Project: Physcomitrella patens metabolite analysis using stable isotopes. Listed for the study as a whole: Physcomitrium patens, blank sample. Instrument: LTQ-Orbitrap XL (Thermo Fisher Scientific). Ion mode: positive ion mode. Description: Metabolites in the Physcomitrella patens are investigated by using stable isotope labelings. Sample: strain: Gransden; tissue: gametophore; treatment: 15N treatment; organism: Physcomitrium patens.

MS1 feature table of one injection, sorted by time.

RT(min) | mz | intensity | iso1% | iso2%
18.77 | 496.174 | 4.4e4 | 47 | -
18.77 | 493.681 | 3.3e4 | 49 | 77
18.77 | 492.684 | 2.8e4 | 36 | -
18.80 | 207.156 | 2.0e5 | 15 | -
18.80 | 377.284 | 1.4e5 | 23 | -
18.80 | 376.288 | 6.6e4 | - | -
18.80 | 207.657 | 4.9e4 | - | -
18.80 | 401.108 | 3.9e4 | - | -
18.80 | 188.647 | 3.3e4 | 29 | -
18.80 | 131.062 | 3.1e4 | - | -
18.80 | 374.294 | 2.6e4 | - | -
18.83 | 373.296 | 1.1e5 | 25 | 44
18.83 | 189.146 | 9.0e4 | 27 | -
18.83 | 187.152 | 7.1e4 | 23 | -
18.83 | 188.149 | 3.5e4 | - | -
18.83 | 311.089 | 3.2e4 | - | -
18.86 | 389.139 | 1.0e5 | 44 | -
18.86 | 386.647 | 8.3e4 | - | -
18.86 | 428.213 | 6.8e4 | 18 | -
18.86 | 388.641 | 4.5e4 | - | -
18.86 | 295.098 | 3.6e4 | - | -
18.86 | 773.283 | 2.9e4 | 56 | -
18.90 | 775.255 | 9.1e4 | 45 | -
18.90 | 597.221 | 7.6e4 | 33 | -
18.90 | 434.166 | 6.7e4 | 20 | -
18.90 | 771.267 | 4.2e4 | - | -
18.90 | 774.258 | 3.7e4 | - | -
18.90 | 462.197 | 2.6e4 | - | -
18.94 | 372.136 | 1.9e5 | 47 | -
18.94 | 371.638 | 9.5e4 | - | -
18.94 | 369.644 | 9.2e4 | - | -
18.94 | 427.163 | 6.6e4 | - | -
18.94 | 297.158 | 4.7e4 | - | -
18.94 | 371.140 | 4.1e4 | - | -
18.98 | 393.139 | 2.0e5 | 16 | -
18.98 | 465.069 | 4.2e4 | - | -
18.98 | 411.150 | 3.9e4 | - | -
18.98 | 398.166 | 3.7e4 | - | -
18.98 | 274.238 | 3.3e4 | - | -
18.98 | 356.192 | 3.2e4 | - | -
19.01 | 338.209 | 1.2e5 | 21 | 62
19.01 | 337.212 | 8.7e4 | - | -
19.01 | 343.175 | 2.9e4 | - | -
19.05 | 388.254 | 1.6e5 | 19 | -
19.05 | 209.651 | 1.1e5 | - | -
19.05 | 208.153 | 1.0e5 | 31 | -
19.05 | 207.654 | 7.2e4 | 22 | -
19.05 | 413.310 | 4.4e4 | - | -
19.05 | 300.199 | 3.8e4 | - | -
19.05 | 416.286 | 3.8e4 | - | -
19.05 | 371.228 | 3.2e4 | - | -
19.09 | 155.152 | 2.8e4 | - | -
19.12 | 531.135 | 1.6e5 | 28 | -
19.12 | 158.961 | 8.0e4 | - | -
19.12 | 421.152 | 5.3e4 | - | -
19.12 | 425.137 | 5.3e4 | - | -
19.12 | 418.161 | 3.3e4 | - | -
19.12 | 372.093 | 2.8e4 | 13 | -
19.16 | 378.649 | 1.3e5 | - | -
19.16 | 380.643 | 1.3e5 | - | -
19.16 | 261.196 | 9.5e4 | - | -
19.16 | 380.145 | 5.9e4 | - | -
19.16 | 377.284 | 5.7e4 | 21 | -
19.16 | 373.296 | 4.5e4 | 20 | 41
19.16 | 274.238 | 4.1e4 | 18 | -
19.16 | 189.146 | 4.0e4 | - | -
19.16 | 410.202 | 3.1e4 | 16 | -
19.16 | 731.266 | 2.5e4 | - | -
19.20 | 402.176 | 1.2e5 | - | -
19.20 | 760.279 | 1.2e5 | - | -
19.20 | 756.291 | 9.8e4 | - | -
19.20 | 219.170 | 4.4e4 | - | -
19.20 | 260.258 | 3.9e4 | - | -
19.20 | 174.112 | 3.5e4 | - | -
19.20 | 187.152 | 2.6e4 | - | -
19.24 | 410.166 | 1.1e5 | - | -
19.24 | 379.214 | 1.0e5 | 18 | -
19.24 | 438.197 | 8.0e4 | 17 | -
19.24 | 466.192 | 5.8e4 | 24 | -
19.24 | 329.100 | 5.1e4 | - | -
19.28 | 158.003 | 1.4e5 | - | -
19.28 | 398.166 | 8.6e4 | 19 | -
19.32 | 182.985 | 1.7e5 | - | -
19.32 | 339.206 | 1.4e5 | 20 | -
19.32 | 338.209 | 4.2e4 | - | -
19.32 | 337.212 | 4.2e4 | - | -
19.36 | 404.155 | 5.7e4 | 20 | -
19.36 | 673.265 | 5.4e4 | 36 | -
19.36 | 669.277 | 3.9e4 | 27 | -
19.41 | 385.152 | 9.6e4 | 23 | -
19.45 | 446.130 | 1.6e5 | 17 | -
19.45 | 411.092 | 7.7e4 | - | -
19.45 | 623.200 | 4.2e4 | 33 | -
19.45 | 402.233 | 3.0e4 | - | -
19.45 | 160.133 | 2.7e4 | - | -
19.49 | 274.214 | 1.1e5 | 18 | 86
19.49 | 130.159 | 9.8e4 | 11 | -
19.49 | 360.129 | 5.8e4 | - | -
19.53 | 384.187 | 1.1e5 | 16 | -
19.53 | 412.218 | 7.6e4 | - | -
19.53 | 367.160 | 4.4e4 | - | -
19.53 | 416.374 | 2.6e4 | - | -
19.57 | 404.228 | 2.0e5 | 18 | -
19.57 | 432.259 | 1.4e5 | 23 | -
19.57 | 411.168 | 9.0e4 | 20 | -
19.57 | 189.127 | 4.9e4 | - | -
19.61 | 225.149 | 3.9e4 | - | -
19.61 | 444.167 | 2.6e4 | 54 | -
19.65 | 454.229 | 4.5e4 | - | -
19.65 | 426.197 | 4.1e4 | - | -
19.65 | 446.161 | 3.2e4 | 46 | -
19.69 | 432.281 | 1.7e5 | 22 | -
19.69 | 390.140 | 1.1e5 | - | -
19.69 | 439.163 | 1.0e5 | - | -
19.69 | 432.187 | 7.9e4 | - | -
19.69 | 333.097 | 5.5e4 | - | -
19.69 | 373.113 | 5.3e4 | - | -
19.69 | 389.306 | 4.1e4 | - | -
19.69 | 460.312 | 3.9e4 | - | -
19.69 | 418.171 | 3.6e4 | - | -
19.69 | 441.048 | 3.6e4 | - | -
19.69 | 334.140 | 3.4e4 | - | -
19.69 | 369.118 | 3.2e4 | - | -
19.69 | 415.254 | 2.8e4 | - | -
19.73 | 158.003 | 1.4e5 | - | -
19.73 | 410.166 | 1.0e5 | - | -
19.76 | 182.985 | 1.7e5 | - | -
19.80 | 274.238 | 3.6e4 | - | -
19.85 | 395.191 | 6.9e4 | - | -
19.85 | 557.244 | 5.8e4 | - | -
19.85 | 536.270 | 5.4e4 | 25 | -
19.85 | 377.181 | 3.1e4 | - | -
19.89 | 513.124 | 1.4e5 | 21 | -
19.89 | 378.649 | 9.6e4 | - | -
19.89 | 380.643 | 8.9e4 | - | -
19.89 | 585.054 | 8.5e4 | 22 | -
19.89 | 380.145 | 4.4e4 | - | -
19.89 | 365.199 | 2.7e4 | - | -
19.89 | 584.046 | 2.7e4 | - | -
19.92 | 397.171 | 2.8e4 | - | -
19.97 | 381.194 | 2.1e5 | 19 | -
19.97 | 171.149 | 1.4e5 | - | -
19.97 | 378.202 | 6.8e4 | - | -
19.97 | 448.145 | 6.2e4 | 19 | -
19.97 | 447.168 | 6.0e4 | 22 | -
19.97 | 380.197 | 6.0e4 | - | -
19.97 | 463.184 | 4.3e4 | - | -
19.97 | 464.182 | 4.1e4 | - | -
19.97 | 379.200 | 3.6e4 | - | -
20.00 | 385.152 | 1.8e5 | 18 | -
20.00 | 395.097 | 1.1e5 | 19 | -
20.00 | 384.155 | 3.4e4 | - | -
20.00 | 382.161 | 3.2e4 | - | -
20.03 | 539.210 | 2.0e5 | 23 | 3
20.03 | 430.135 | 1.0e5 | 20 | -
20.03 | 275.199 | 4.8e4 | 27 | -
20.03 | 275.233 | 4.5e4 | - | -
20.03 | 390.140 | 4.5e4 | - | -
20.03 | 227.150 | 2.8e4 | - | -
20.06 | 299.076 | 7.1e4 | 14 | -
20.06 | 163.039 | 5.6e4 | - | -
20.06 | 395.173 | 5.2e4 | 19 | -
20.06 | 273.213 | 4.9e4 | - | -
20.06 | 275.230 | 4.3e4 | - | -
20.06 | 275.188 | 4.2e4 | - | -
20.06 | 275.171 | 3.2e4 | - | -
20.06 | 275.252 | 3.1e4 | - | -
20.06 | 446.260 | 3.0e4 | - | -
20.06 | 275.191 | 2.7e4 | - | -
20.09 | 547.421 | 1.0e5 | - | -
20.09 | 548.418 | 1.0e5 | - | -
20.09 | 612.411 | 4.6e4 | - | -
20.09 | 475.199 | 3.6e4 | - | -
20.09 | 468.208 | 3.2e4 | 21 | -
20.12 | 275.206 | 1.9e5 | - | -
20.12 | 398.202 | 1.3e5 | 16 | -
20.12 | 412.181 | 8.2e4 | 14 | -
20.12 | 363.165 | 6.0e4 | - | -
20.12 | 381.176 | 5.7e4 | 18 | -
20.12 | 472.208 | 3.5e4 | - | -
20.12 | 274.208 | 3.0e4 | - | -
20.12 | 273.223 | 2.7e4 | - | -
20.12 | 295.094 | 2.7e4 | - | -
20.14 | 760.279 | 9.8e4 | - | -
20.14 | 756.291 | 8.7e4 | - | -
20.14 | 339.206 | 3.1e4 | - | -
20.14 | 398.166 | 2.8e4 | - | -
20.17 | 434.166 | 1.5e5 | 17 | -
20.21 | 476.307 | 2.1e5 | 18 | -
20.21 | 261.196 | 2.1e5 | 15 | -
20.21 | 504.338 | 3.6e4 | - | -
20.21 | 462.197 | 2.8e4 | - | -
20.21 | 459.280 | 2.6e4 | - | -
20.25 | 483.153 | 1.3e5 | 22 | -
20.25 | 340.160 | 1.2e5 | 14 | -
20.25 | 283.081 | 4.4e4 | - | -
20.25 | 147.044 | 4.2e4 | - | -
20.25 | 311.102 | 3.9e4 | - | -
20.25 | 249.061 | 2.8e4 | - | -
20.25 | 481.159 | 2.8e4 | - | -
20.25 | 482.156 | 2.7e4 | - | -
20.25 | 347.129 | 2.5e4 | - | -
20.29 | 161.117 | 7.3e4 | - | -
20.29 | 368.228 | 4.4e4 | - | -
20.29 | 408.187 | 4.4e4 | - | -
20.29 | 143.107 | 3.9e4 | - | -
20.29 | 391.160 | 3.9e4 | - | -
20.29 | 446.129 | 3.6e4 | - | -
20.29 | 323.170 | 3.5e4 | - | -
20.32 | 446.179 | 9.2e4 | 18 | -
20.32 | 238.201 | 7.8e4 | 14 | -
20.32 | 158.961 | 7.5e4 | - | -
20.32 | 193.143 | 5.9e4 | 8 | -
20.32 | 203.175 | 3.7e4 | - | -
20.32 | 158.118 | 3.6e4 | - | -
20.36 | 400.124 | 2.0e5 | - | -
20.36 | 401.121 | 1.9e5 | 18 | -
20.36 | 508.239 | 9.6e4 | 27 | -
20.36 | 460.145 | 9.0e4 | - | -
20.36 | 491.213 | 8.5e4 | 20 | -
20.36 | 445.182 | 7.7e4 | - | -
20.36 | 281.118 | 4.9e4 | - | -
20.36 | 225.149 | 3.5e4 | - | -
20.36 | 453.179 | 3.3e4 | 18 | -
20.36 | 667.261 | 2.7e4 | 34 | -
20.40 | 383.158 | 5.6e4 | - | -
20.40 | 291.157 | 5.5e4 | - | -
20.40 | 381.176 | 3.6e4 | - | -
20.44 | 439.163 | 2.1e5 | 22 | -
20.44 | 309.191 | 1.3e5 | 15 | -
20.44 | 147.138 | 8.9e4 | - | -
20.44 | 326.217 | 7.4e4 | 13 | -
20.44 | 437.169 | 6.7e4 | - | -
20.44 | 436.172 | 4.9e4 | - | -
20.44 | 438.166 | 3.5e4 | - | -
20.44 | 354.249 | 3.1e4 | - | -
20.48 | 473.202 | 5.9e4 | 27 | -
20.48 | 263.126 | 4.8e4 | - | -
20.48 | 430.135 | 4.7e4 | - | -
20.52 | 418.171 | 8.2e4 | 18 | -
20.52 | 427.032 | 3.5e4 | - | -
20.52 | 468.059 | 3.1e4 | - | -
20.60 | 334.222 | 2.0e5 | 15 | -
20.60 | 158.961 | 8.2e4 | - | -
20.60 | 474.161 | 6.1e4 | - | -
20.60 | 490.286 | 2.9e4 | - | -
20.60 | 384.187 | 2.9e4 | - | -
20.68 | 352.233 | 1.1e5 | 15 | -
20.68 | 673.265 | 6.9e4 | 39 | -
20.68 | 346.132 | 6.1e4 | 15 | 13
20.68 | 333.150 | 6.1e4 | - | -
20.68 | 307.176 | 5.3e4 | - | -
20.68 | 347.129 | 5.2e4 | 15 | -
20.68 | 404.155 | 2.7e4 | - | -
20.68 | 324.202 | 2.6e4 | - | -
20.72 | 520.333 | 1.8e5 | 26 | -
20.72 | 306.186 | 1.3e5 | 12 | 84
20.72 | 305.189 | 7.5e4 | 10 | 21
20.72 | 274.214 | 6.5e4 | 19 | -
20.72 | 548.364 | 2.7e4 | - | -
20.75 | 424.182 | 2.1e5 | 18 | -
20.75 | 457.207 | 1.7e5 | 24 | -
20.75 | 471.153 | 1.4e5 | 25 | -
20.75 | 158.003 | 1.3e5 | - | -
20.75 | 474.234 | 7.2e4 | - | -
20.75 | 439.196 | 6.3e4 | - | -
20.75 | 389.144 | 4.6e4 | - | -
20.75 | 529.137 | 4.0e4 | - | -
20.75 | 520.276 | 3.6e4 | - | -
20.75 | 421.186 | 2.9e4 | - | -
20.80 | 436.342 | 6.1e4 | - | -
20.84 | 411.092 | 1.2e5 | 21 | -
20.84 | 520.211 | 4.9e4 | - | -
20.84 | 456.150 | 4.6e4 | - | -
20.84 | 432.150 | 3.9e4 | - | -
20.84 | 428.119 | 3.2e4 | - | -
20.88 | 438.234 | 2.1e5 | 17 | -
20.88 | 368.192 | 1.5e5 | 14 | -
20.88 | 249.061 | 1.4e5 | 9 | -
20.88 | 332.153 | 1.1e5 | 14 | 13
20.88 | 231.050 | 1.1e5 | - | -
20.88 | 447.095 | 1.1e5 | 16 | -
20.88 | 357.154 | 9.4e4 | 18 | -
20.88 | 305.123 | 8.3e4 | 15 | -
20.88 | 333.150 | 8.1e4 | 18 | -
20.88 | 418.080 | 7.6e4 | 14 | -
20.88 | 209.543 | 7.1e4 | 16 | -
20.88 | 377.053 | 5.5e4 | - | -
20.88 | 625.244 | 4.8e4 | 27 | -
20.88 | 339.144 | 4.4e4 | - | -
20.88 | 287.113 | 3.2e4 | - | -
20.88 | 127.039 | 3.2e4 | - | -
20.88 | 417.072 | 2.9e4 | - | -
20.88 | 732.329 | 2.7e4 | - | -
20.91 | 395.097 | 2.0e5 | 20 | -
20.91 | 352.233 | 1.0e5 | - | -
20.91 | 458.166 | 6.1e4 | 20 | -
20.91 | 307.175 | 4.8e4 | - | -
20.91 | 353.199 | 4.6e4 | - | -
20.91 | 467.027 | 3.3e4 | - | -
20.91 | 621.256 | 2.9e4 | 36 | -
20.95 | 207.063 | 2.9e4 | - | -
20.98 | 263.126 | 8.1e4 | 8 | -
20.98 | 306.999 | 5.4e4 | - | -
21.00 | 308.199 | 2.0e5 | 20 | 46
21.00 | 182.985 | 1.9e5 | - | -
21.00 | 307.202 | 1.4e5 | 15 | 29
21.00 | 420.150 | 4.5e4 | - | -
21.00 | 289.218 | 4.0e4 | - | -
21.04 | 463.190 | 8.4e4 | 22 | -
21.04 | 655.254 | 8.0e4 | 42 | -
21.04 | 352.160 | 3.0e4 | - | -
21.04 | 654.257 | 2.6e4 | - | -
21.07 | 469.173 | 7.9e4 | 21 | -
21.07 | 438.048 | 5.3e4 | 20 | -
21.07 | 388.160 | 5.2e4 | - | -
21.11 | 379.214 | 1.1e5 | 21 | -
21.11 | 326.181 | 6.7e4 | - | -
21.11 | 660.271 | 5.4e4 | 26 | -
21.11 | 147.102 | 2.8e4 | - | -
21.11 | 376.223 | 2.6e4 | - | -
21.11 | 378.217 | 2.6e4 | - | -
21.15 | 564.359 | 1.6e5 | 24 | -
21.15 | 404.155 | 1.6e5 | 16 | -
21.15 | 460.145 | 1.2e5 | - | -
21.15 | 351.108 | 4.7e4 | - | -
21.15 | 397.129 | 4.5e4 | - | -
21.15 | 432.187 | 3.2e4 | - | -
21.15 | 387.145 | 3.0e4 | 31 | -
21.19 | 480.208 | 4.0e4 | - | -
21.19 | 290.196 | 3.4e4 | 16 | -
21.23 | 392.218 | 1.7e5 | - | -
21.23 | 394.212 | 1.4e5 | - | -
21.23 | 393.215 | 1.3e5 | - | -
21.23 | 490.229 | 1.0e5 | - | -
21.23 | 651.267 | 7.1e4 | 34 | 7
21.23 | 522.182 | 2.6e4 | - | -
21.27 | 471.153 | 1.6e5 | 22 | -
21.27 | 293.087 | 1.4e5 | 10 | -
21.27 | 311.097 | 1.3e5 | 14 | -
21.27 | 275.076 | 6.4e4 | - | -
21.27 | 421.079 | 3.1e4 | - | -
21.27 | 667.261 | 2.7e4 | 33 | 26
21.27 | 470.156 | 2.7e4 | - | -
21.31 | 506.260 | 4.2e4 | 19 | -
21.35 | 319.144 | 4.0e4 | - | -
21.35 | 366.140 | 3.3e4 | - | -
21.39 | 625.244 | 7.9e4 | - | -
21.39 | 479.158 | 7.3e4 | 26 | -
21.39 | 621.256 | 5.3e4 | 37 | -
21.39 | 409.171 | 4.9e4 | - | -
21.43 | 391.160 | 6.5e4 | 18 | -
21.52 | 302.020 | 4.0e4 | - | -
21.52 | 386.015 | 3.3e4 | - | -
21.52 | 357.062 | 2.9e4 | 22 | -
21.55 | 608.385 | 8.7e4 | 29 | -
21.55 | 395.209 | 7.1e4 | 28 | -
21.55 | 518.260 | 6.2e4 | - | -
21.55 | 626.247 | 2.8e4 | - | -
21.57 | 223.064 | 1.8e5 | - | -
21.57 | 527.121 | 1.3e5 | - | -
21.57 | 653.238 | 4.4e4 | 54 | -
21.57 | 473.202 | 4.3e4 | - | -
21.57 | 437.180 | 3.6e4 | - | -
21.57 | 207.138 | 3.6e4 | - | -
21.57 | 389.053 | 3.2e4 | - | -
21.57 | 264.064 | 3.1e4 | - | -
21.57 | 649.251 | 2.9e4 | - | -
21.57 | 495.184 | 2.9e4 | - | -
21.60 | 289.210 | 1.2e5 | 27 | -
21.60 | 289.279 | 5.9e4 | - | -
21.60 | 289.175 | 4.9e4 | - | -
21.60 | 289.291 | 4.5e4 | - | -
21.60 | 578.431 | 3.5e4 | - | -
21.60 | 289.160 | 3.0e4 | - | -
21.60 | 131.083 | 2.8e4 | - | -
21.60 | 287.215 | 2.6e4 | - | -
21.62 | 640.442 | 1.3e5 | 24 | -
21.62 | 574.456 | 9.7e4 | - | -
21.62 | 865.666 | 8.7e4 | - | -
21.62 | 832.324 | 7.6e4 | - | -
21.62 | 573.459 | 7.2e4 | - | -
21.62 | 400.218 | 6.2e4 | - | -
21.62 | 638.448 | 5.7e4 | 39 | -
21.62 | 133.099 | 4.5e4 | - | -
21.62 | 543.280 | 3.8e4 | - | -
21.62 | 289.799 | 3.7e4 | - | -
21.62 | 188.649 | 3.2e4 | - | -
21.65 | 471.153 | 1.1e5 | - | -
21.65 | 188.621 | 4.8e4 | - | -
21.65 | 198.012 | 4.5e4 | - | -
21.65 | 188.617 | 4.5e4 | - | -
21.65 | 188.625 | 4.4e4 | - | -
21.65 | 188.629 | 4.4e4 | - | -
21.65 | 188.637 | 4.3e4 | - | -
21.65 | 188.633 | 4.2e4 | - | -
21.65 | 188.641 | 4.0e4 | - | -
21.65 | 188.613 | 3.8e4 | - | -
21.65 | 188.609 | 3.7e4 | - | -
21.65 | 432.187 | 3.4e4 | - | -
